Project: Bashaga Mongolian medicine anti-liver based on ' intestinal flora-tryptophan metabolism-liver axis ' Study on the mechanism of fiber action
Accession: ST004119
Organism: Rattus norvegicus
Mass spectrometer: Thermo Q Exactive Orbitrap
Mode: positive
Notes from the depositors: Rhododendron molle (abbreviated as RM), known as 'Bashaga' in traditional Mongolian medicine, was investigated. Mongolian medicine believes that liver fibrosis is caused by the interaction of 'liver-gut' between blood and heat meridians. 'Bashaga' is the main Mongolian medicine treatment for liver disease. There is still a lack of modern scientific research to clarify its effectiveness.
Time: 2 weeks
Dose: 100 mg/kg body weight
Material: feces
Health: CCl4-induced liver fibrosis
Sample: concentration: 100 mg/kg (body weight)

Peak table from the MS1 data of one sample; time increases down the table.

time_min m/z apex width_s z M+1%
2.03 174.471 1.5e5 14 - -
2.03 198.978 1.5e5 39 - -
2.03 303.904 1.4e5 18 - -
2.03 111.985 1.3e5 17 - -
2.03 329.899 1.3e5 10 - -
2.07 142.967 1.1e6 79 - -
2.07 137.964 4.9e5 73 - -
2.07 229.975 3.0e5 20 - -
2.07 183.969 2.3e5 14 - -
2.07 242.892 2.3e5 35 - -
2.07 201.972 2.2e5 47 - -
2.07 217.068 1.6e5 22 - -
2.10 130.982 1.9e5 29 - -
2.14 102.971 1.5e5 35 - -
2.14 113.060 1.4e5 81 - -
2.17 176.128 2.9e5 10 - -
2.17 151.938 2.6e5 51 - -
2.17 116.966 1.8e5 29 - -
2.17 270.886 1.4e5 28 - -
2.17 153.998 1.3e5 21 - -
2.21 132.967 1.5e5 33 - -
2.24 148.977 2.1e6 49 - -
2.24 287.889 1.9e6 12 - -
2.24 160.973 1.3e6 60 - -
2.24 305.899 1.0e6 10 - -
2.24 162.969 1.0e6 12 - -
2.24 107.951 1.0e6 49 - -
2.24 136.953 8.7e5 35 - -
2.24 182.962 8.5e5 62 - -
2.24 135.945 8.3e5 25 - -
2.24 114.957 7.7e5 52 - -
2.24 141.953 6.5e5 20 - -
2.24 262.877 5.9e5 22 - -
2.24 125.961 4.6e5 54 - -
2.24 231.899 3.7e5 20 - -
2.24 281.875 3.5e5 20 - -
2.24 218.868 3.3e5 24 - -
2.24 178.960 3.2e5 39 - -
2.24 108.959 3.0e5 37 - -
2.24 295.871 3.0e5 37 - -
2.24 172.060 3.0e5 16 - -
2.24 153.956 2.8e5 14 - -
2.24 258.886 2.7e5 8 - -
2.24 176.985 2.6e5 12 - -
2.24 167.463 2.6e5 10 - -
2.24 244.867 2.6e5 20 - -
2.24 221.962 2.4e5 51 2 34
2.24 381.800 2.4e5 18 - -
2.24 177.956 2.3e5 37 - -
2.24 201.865 2.2e5 47 - -
2.24 304.892 2.2e5 24 - -
2.24 285.893 2.2e5 24 - -
2.24 147.952 2.2e5 10 - -
2.24 185.075 2.0e5 8 - -
2.24 165.963 2.0e5 22 - -
2.24 160.964 2.0e5 54 - -
2.24 171.969 1.9e5 14 - -
2.24 113.960 1.7e5 16 - -
2.24 141.968 1.6e5 22 - -
2.24 116.948 1.5e5 12 - -
2.24 220.884 1.5e5 30 - -
2.24 117.946 1.3e5 16 - -
2.24 141.947 1.3e5 20 - -
2.27 218.011 4.5e5 16 - -
2.27 130.050 4.5e5 16 - -
2.27 247.985 4.3e5 12 - -
2.27 141.964 4.1e5 69 - -
2.27 157.990 3.2e5 14 - -
2.27 106.050 3.1e5 19 - -
2.27 208.118 2.7e5 20 - -
2.27 199.016 2.1e5 14 - -
2.27 217.975 2.0e5 14 - -
2.27 179.980 1.6e5 22 - -
2.27 156.975 1.4e5 62 - -
2.27 217.425 1.4e5 16 - -
2.30 219.098 4.1e5 12 - -
2.30 172.108 2.7e5 19 - -
2.30 185.985 1.7e5 16 - -
2.30 161.096 1.3e5 37 - -
2.34 139.039 2.0e5 37 - -
2.34 188.103 1.6e5 12 - -
2.34 229.143 1.5e5 51 - -
2.34 221.154 1.3e5 41 - -
2.38 224.139 4.2e5 20 - -
2.41 162.076 6.7e5 18 - -
2.41 166.050 2.7e5 14 - -
2.44 335.145 2.2e5 17 - -
2.44 164.034 1.4e5 43 - -
2.44 129.066 1.4e5 18 - -
2.44 188.001 1.3e5 19 - -
2.44 202.873 1.3e5 31 - -
2.48 130.086 2.1e6 10 - -
2.48 169.990 1.8e6 10 - -
2.48 241.975 1.5e6 8 - -
2.48 154.086 1.4e6 10 - -
2.48 220.118 1.3e6 10 1 7
2.48 217.130 1.2e6 8 - -
2.48 266.160 1.2e6 8 - -
2.48 159.113 1.1e6 10 - -
2.48 206.102 1.0e6 14 - -
